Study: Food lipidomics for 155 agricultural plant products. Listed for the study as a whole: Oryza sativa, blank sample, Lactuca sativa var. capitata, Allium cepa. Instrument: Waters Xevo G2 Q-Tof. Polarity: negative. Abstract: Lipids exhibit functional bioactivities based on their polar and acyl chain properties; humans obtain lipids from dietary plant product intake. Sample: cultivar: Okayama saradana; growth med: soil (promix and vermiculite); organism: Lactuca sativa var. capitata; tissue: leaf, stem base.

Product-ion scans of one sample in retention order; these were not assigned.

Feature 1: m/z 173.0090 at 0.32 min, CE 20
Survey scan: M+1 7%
131.050 100

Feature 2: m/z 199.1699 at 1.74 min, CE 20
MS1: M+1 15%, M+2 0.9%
176.355 5
181.165 11
192.862 2
199.168 100

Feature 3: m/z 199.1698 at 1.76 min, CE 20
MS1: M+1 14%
100.927 1
181.157 5
181.173 2
182.161 2
199.168 100

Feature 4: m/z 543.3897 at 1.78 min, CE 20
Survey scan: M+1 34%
485.296 100

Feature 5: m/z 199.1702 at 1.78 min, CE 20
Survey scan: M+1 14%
100.934 2
199.172 100

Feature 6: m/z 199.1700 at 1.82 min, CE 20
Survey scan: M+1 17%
184.853 6
199.170 100

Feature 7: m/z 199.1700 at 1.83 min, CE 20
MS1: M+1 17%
199.160 23
199.176 100

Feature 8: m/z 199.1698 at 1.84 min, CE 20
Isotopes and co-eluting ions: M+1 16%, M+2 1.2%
166.862 100
199.168 90

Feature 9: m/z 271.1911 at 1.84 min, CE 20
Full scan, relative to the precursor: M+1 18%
199.170 100

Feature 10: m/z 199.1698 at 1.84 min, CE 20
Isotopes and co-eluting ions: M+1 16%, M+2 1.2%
162.851 100

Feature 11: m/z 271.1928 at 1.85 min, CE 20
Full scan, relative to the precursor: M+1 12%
199.175 100

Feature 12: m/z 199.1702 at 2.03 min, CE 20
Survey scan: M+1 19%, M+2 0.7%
166.860 54
166.870 100

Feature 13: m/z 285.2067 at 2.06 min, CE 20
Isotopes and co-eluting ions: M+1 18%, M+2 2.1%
200.163 100

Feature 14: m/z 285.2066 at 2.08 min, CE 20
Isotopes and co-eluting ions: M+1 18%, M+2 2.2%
199.168 100

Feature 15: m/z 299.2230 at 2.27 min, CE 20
227.198 100

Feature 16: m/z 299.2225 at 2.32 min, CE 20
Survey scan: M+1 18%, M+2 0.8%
227.205 100

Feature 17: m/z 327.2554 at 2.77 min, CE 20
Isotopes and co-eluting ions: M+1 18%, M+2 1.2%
151.688 100

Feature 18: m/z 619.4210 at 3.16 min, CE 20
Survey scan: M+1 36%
490.279 100

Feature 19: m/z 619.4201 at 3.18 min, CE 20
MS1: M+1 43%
553.211 100

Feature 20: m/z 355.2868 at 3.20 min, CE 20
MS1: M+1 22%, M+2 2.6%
116.557 100
283.225 49
283.272 95
330.009 51

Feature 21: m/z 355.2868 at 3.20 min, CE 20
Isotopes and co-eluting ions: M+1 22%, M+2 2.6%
283.266 100
284.272 23

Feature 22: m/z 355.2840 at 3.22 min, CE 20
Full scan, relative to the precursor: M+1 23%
125.781 44
196.878 27
283.257 100

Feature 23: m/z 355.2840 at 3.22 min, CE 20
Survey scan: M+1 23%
283.249 91
283.271 100

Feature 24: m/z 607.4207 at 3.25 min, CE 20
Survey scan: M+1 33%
115.482 100

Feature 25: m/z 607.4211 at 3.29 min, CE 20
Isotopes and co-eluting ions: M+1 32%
606.273 100

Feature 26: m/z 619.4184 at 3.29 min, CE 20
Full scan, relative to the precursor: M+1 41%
179.055 100

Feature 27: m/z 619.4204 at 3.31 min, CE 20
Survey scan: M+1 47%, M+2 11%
199.128 100

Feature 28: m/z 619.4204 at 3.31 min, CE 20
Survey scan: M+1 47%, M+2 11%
544.186 100

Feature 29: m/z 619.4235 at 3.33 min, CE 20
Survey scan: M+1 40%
122.036 100

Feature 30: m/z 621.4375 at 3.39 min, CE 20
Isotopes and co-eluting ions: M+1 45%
429.328 100

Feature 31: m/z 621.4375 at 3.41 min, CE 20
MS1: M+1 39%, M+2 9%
148.602 100

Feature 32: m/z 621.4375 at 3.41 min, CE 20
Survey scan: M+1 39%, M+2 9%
196.920 100

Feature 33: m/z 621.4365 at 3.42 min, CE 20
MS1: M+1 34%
575.192 100

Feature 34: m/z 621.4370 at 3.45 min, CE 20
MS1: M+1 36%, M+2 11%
209.073 100

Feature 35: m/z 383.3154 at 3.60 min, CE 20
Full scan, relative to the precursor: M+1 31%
160.754 18
311.288 100
311.307 93
312.311 19

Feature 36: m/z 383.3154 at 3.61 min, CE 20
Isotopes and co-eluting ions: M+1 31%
311.294 100

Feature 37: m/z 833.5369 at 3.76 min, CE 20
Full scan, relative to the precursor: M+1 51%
152.996 5
241.020 23
255.222 5
255.239 6
277.217 100
278.220 9
279.233 14
280.228 4
553.293 16
773.510 6

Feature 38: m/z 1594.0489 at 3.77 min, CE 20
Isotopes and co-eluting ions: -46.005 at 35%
277.217 32
513.292 12
773.515 21
774.504 6
819.528 100
820.532 29

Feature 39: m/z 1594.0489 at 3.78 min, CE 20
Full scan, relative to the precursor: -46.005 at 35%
277.217 54
513.299 12
773.532 8
774.500 6
819.523 100
820.493 18
820.528 37
1548.063 8

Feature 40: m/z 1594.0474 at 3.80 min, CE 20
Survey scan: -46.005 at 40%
277.222 61
278.215 23
513.330 11
658.034 21
773.400 11
773.517 30
819.520 100
820.498 12
820.547 32
1549.055 11

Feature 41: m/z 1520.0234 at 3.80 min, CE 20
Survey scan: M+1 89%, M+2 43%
745.501 100
746.505 30

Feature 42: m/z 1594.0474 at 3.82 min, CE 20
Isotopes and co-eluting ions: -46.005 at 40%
277.216 35
278.212 15
626.668 16
765.508 25
773.521 13
819.523 100
820.502 20
820.565 14
844.569 92
1303.312 30

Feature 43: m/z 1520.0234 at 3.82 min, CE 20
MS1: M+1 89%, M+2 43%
743.507 4
745.505 100
746.506 32
747.515 4

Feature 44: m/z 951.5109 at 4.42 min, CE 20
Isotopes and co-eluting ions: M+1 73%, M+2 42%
540.167 18
541.170 10
554.181 17
555.189 46
556.189 22
626.203 9
627.212 8
628.218 7
905.510 12
951.513 100

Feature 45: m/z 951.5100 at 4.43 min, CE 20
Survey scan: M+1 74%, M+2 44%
540.163 20
541.168 10
554.182 17
555.188 42
556.190 21
557.187 8
626.203 9
627.206 10
905.505 11
951.510 100

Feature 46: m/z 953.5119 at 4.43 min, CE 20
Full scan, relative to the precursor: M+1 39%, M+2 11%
540.166 19
541.167 21
554.182 18
555.188 42
556.190 43
557.190 22
627.208 15
906.510 14
951.512 52
953.515 100

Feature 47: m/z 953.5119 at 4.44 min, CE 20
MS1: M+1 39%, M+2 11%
540.166 21
541.169 18
554.183 17
555.188 47
556.192 44
557.190 22
627.209 14
906.512 14
951.511 57
953.515 100

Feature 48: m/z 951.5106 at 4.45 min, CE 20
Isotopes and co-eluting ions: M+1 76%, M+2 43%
540.166 21
541.168 10
554.182 15
555.189 46
556.191 22
626.204 11
627.207 10
905.505 10
906.511 8
951.511 100

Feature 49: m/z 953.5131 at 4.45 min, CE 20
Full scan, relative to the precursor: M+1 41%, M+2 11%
540.166 19
541.169 18
554.180 17
555.189 47
556.191 43
557.192 22
627.208 13
906.505 12
951.513 53
953.513 100

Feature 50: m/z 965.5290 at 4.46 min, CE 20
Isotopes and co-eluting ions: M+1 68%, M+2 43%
540.165 11
541.171 12
554.180 22
555.192 52
556.190 12
577.325 8
626.205 15
627.209 17
628.196 9
965.528 100

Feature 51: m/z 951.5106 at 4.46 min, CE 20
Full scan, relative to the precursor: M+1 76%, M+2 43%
540.165 17
541.169 9
554.181 15
555.189 41
556.192 20
626.203 9
627.205 9
905.505 10
906.508 7
951.511 100

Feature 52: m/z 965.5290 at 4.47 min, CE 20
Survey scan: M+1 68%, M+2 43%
540.169 28
553.165 8
554.190 19
555.187 43
556.191 22
626.205 19
627.214 7
906.510 9
907.516 6
965.525 100

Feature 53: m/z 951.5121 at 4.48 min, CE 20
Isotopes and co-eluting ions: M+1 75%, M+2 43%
540.166 19
541.166 11
554.182 17
555.189 42
556.190 20
557.189 8
626.202 10
627.207 10
905.508 10
951.510 100

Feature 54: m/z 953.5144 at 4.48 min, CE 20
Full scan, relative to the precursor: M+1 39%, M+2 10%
540.166 21
541.168 22
554.178 16
555.188 41
556.191 44
557.190 24
627.206 15
906.512 14
951.511 52
953.515 100

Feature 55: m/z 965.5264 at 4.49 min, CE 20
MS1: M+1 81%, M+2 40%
497.162 6
540.162 16
541.167 15
554.191 16
555.186 32
556.190 23
557.194 6
628.205 6
905.516 8
965.531 100

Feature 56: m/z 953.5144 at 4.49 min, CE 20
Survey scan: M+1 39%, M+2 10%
540.168 19
541.168 20
554.185 17
555.189 44
556.191 40
557.193 21
627.210 14
906.514 13
951.514 51
953.516 100

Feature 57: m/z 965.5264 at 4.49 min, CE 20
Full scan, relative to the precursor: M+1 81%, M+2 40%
540.166 19
541.154 5
554.177 16
555.195 41
556.194 11
626.199 9
627.209 5
905.504 11
906.516 5
965.533 100

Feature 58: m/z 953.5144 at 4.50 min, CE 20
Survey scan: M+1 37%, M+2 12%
540.166 17
541.168 19
554.182 16
555.188 42
556.192 36
557.191 19
627.206 13
906.514 12
951.512 58
953.516 100

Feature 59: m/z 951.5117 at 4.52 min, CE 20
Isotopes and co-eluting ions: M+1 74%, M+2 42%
540.167 18
541.168 9
554.185 16
555.188 40
556.191 18
557.193 7
626.206 7
627.211 11
905.507 10
951.511 100

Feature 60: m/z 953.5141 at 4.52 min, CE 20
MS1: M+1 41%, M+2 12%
540.171 17
541.172 17
554.183 15
555.190 42
556.191 38
557.191 26
627.215 11
628.215 15
951.513 54
953.517 100
